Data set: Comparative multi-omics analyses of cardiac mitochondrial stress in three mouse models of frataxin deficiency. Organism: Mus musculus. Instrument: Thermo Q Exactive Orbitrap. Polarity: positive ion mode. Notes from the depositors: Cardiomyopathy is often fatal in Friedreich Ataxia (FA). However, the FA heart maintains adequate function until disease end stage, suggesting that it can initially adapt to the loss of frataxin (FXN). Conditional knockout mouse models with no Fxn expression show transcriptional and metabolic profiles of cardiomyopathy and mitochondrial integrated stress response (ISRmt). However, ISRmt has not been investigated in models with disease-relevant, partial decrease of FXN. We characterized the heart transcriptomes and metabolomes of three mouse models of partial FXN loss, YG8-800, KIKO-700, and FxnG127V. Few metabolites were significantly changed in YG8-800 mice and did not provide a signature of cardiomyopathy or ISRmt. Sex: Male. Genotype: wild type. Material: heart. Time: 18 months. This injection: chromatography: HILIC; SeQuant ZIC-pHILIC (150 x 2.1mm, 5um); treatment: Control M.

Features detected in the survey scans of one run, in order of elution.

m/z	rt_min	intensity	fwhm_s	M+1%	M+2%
167.118	3.30	2.7e4	35	-	-
123.051	3.33	1.8e5	17	-	-
273.167	3.33	9.7e4	20	-	-
360.033	3.33	4.8e4	26	-	-
268.998	3.35	1.8e5	20	-	-
186.995	3.35	1.7e5	20	-	-
152.022	3.35	5.2e4	18	-	-
339.055	3.35	5.0e4	30	-	-
215.125	3.35	4.4e4	10	-	-
123.045	3.35	3.7e4	20	-	-
416.373	3.35	3.5e4	76	-	-
108.081	3.35	3.4e4	176	-	-
124.052	3.37	1.6e5	10	-	-
140.071	3.37	3.1e4	33	-	-
340.047	3.37	2.8e4	37	-	-
834.240	3.37	2.8e4	134	-	-
127.123	3.37	2.6e4	150	-	-
196.993	3.39	5.5e4	105	-	-
145.097	3.41	3.5e4	186	-	-
123.051	3.43	2.0e5	21	-	-
123.070	3.43	2.7e4	14	-	-
164.082	3.46	2.1e5	25	13	-
119.060	3.46	1.1e5	27	-	-
123.061	3.46	9.3e4	25	-	-
611.185	3.46	3.4e4	233	57	-
220.064	3.46	3.0e4	34	-	-
123.059	3.48	2.6e5	21	-	-
150.066	3.48	2.7e4	137	-	-
123.052	3.50	2.3e5	18	-	-
114.063	3.50	3.4e4	26	-	-
393.298	3.52	5.2e4	103	-	-
299.183	3.52	3.1e4	90	-	-
279.032	3.52	3.0e4	23	-	-
163.075	3.52	3.0e4	199	-	-
140.069	3.52	2.8e4	28	-	-
331.209	3.52	2.8e4	29	-	-
256.175	3.52	2.7e4	26	-	-
124.052	3.54	2.3e5	12	-	-
198.011	3.54	8.8e4	130	-	-
328.223	3.54	5.6e4	46	-	-
284.972	3.54	4.8e4	37	-	-
133.076	3.54	3.5e4	86	-	-
146.075	3.54	2.9e4	10	-	-
200.008	3.54	2.8e4	113	-	-
123.067	3.54	2.7e4	10	-	-
79.041	3.59	4.2e4	26	-	-
204.087	3.59	3.3e4	41	-	-
186.076	3.59	2.6e4	63	-	-
151.062	3.61	2.5e4	76	-	-
177.066	3.63	2.0e5	25	10	-
202.180	3.63	8.8e4	26	-	-
192.175	3.63	5.2e4	32	-	-
316.212	3.63	3.0e4	45	-	-
168.102	3.63	2.8e4	41	-	-
104.992	3.65	2.6e5	131	-	-
154.050	3.65	2.1e5	27	-	-
175.048	3.65	1.9e5	25	-	-
156.102	3.65	3.6e4	118	-	-
170.092	3.65	3.0e4	38	-	-
150.058	3.67	1.9e5	25	-	-
172.040	3.67	9.7e4	26	-	-
136.039	3.67	4.9e4	37	-	-
154.086	3.67	4.1e4	33	-	-
195.117	3.70	2.6e4	25	-	-
96.044	3.72	2.0e5	26	-	-
94.065	3.72	3.1e4	151	-	-
222.097	3.74	4.1e4	25	-	-
142.050	3.74	3.2e4	178	-	-
167.093	3.81	9.4e4	29	-	-
154.098	3.81	6.9e4	30	-	-
142.061	3.81	2.6e4	149	-	-
83.063	3.83	3.7e4	16	-	-
402.233	3.83	3.5e4	40	-	-
222.116	3.85	4.3e4	28	-	-
124.052	3.85	3.5e4	5	-	-
148.097	3.87	2.3e5	24	9	-
208.118	3.89	4.2e4	32	-	-
126.128	3.92	6.6e4	26	-	-
107.967	3.94	1.5e5	176	-	-
150.091	3.94	1.0e5	29	-	-
80.948	3.98	6.0e4	173	-	-
250.903	3.98	2.6e4	79	-	-
220.133	4.00	8.3e4	36	17	-
124.052	4.00	2.5e4	40	-	-
250.093	4.03	2.1e5	26	-	-
193.109	4.03	6.8e4	25	-	-
178.159	4.03	4.8e4	30	-	-
305.215	4.05	5.0e4	46	-	-
164.092	4.07	2.4e5	24	6	-
165.926	4.07	4.4e4	84	-	-
259.129	4.07	3.1e4	20	-	-
351.002	4.09	5.6e4	45	-	-
433.005	4.09	4.5e4	82	-	-
114.070	4.11	3.7e4	73	-	-
271.166	4.11	3.1e4	158	-	-
202.969	4.11	2.6e4	61	-	-
173.129	4.18	3.2e4	97	-	-
304.212	4.20	3.4e5	46	-	-
222.185	4.20	1.4e5	36	20	-
258.170	4.20	1.2e5	67	-	-
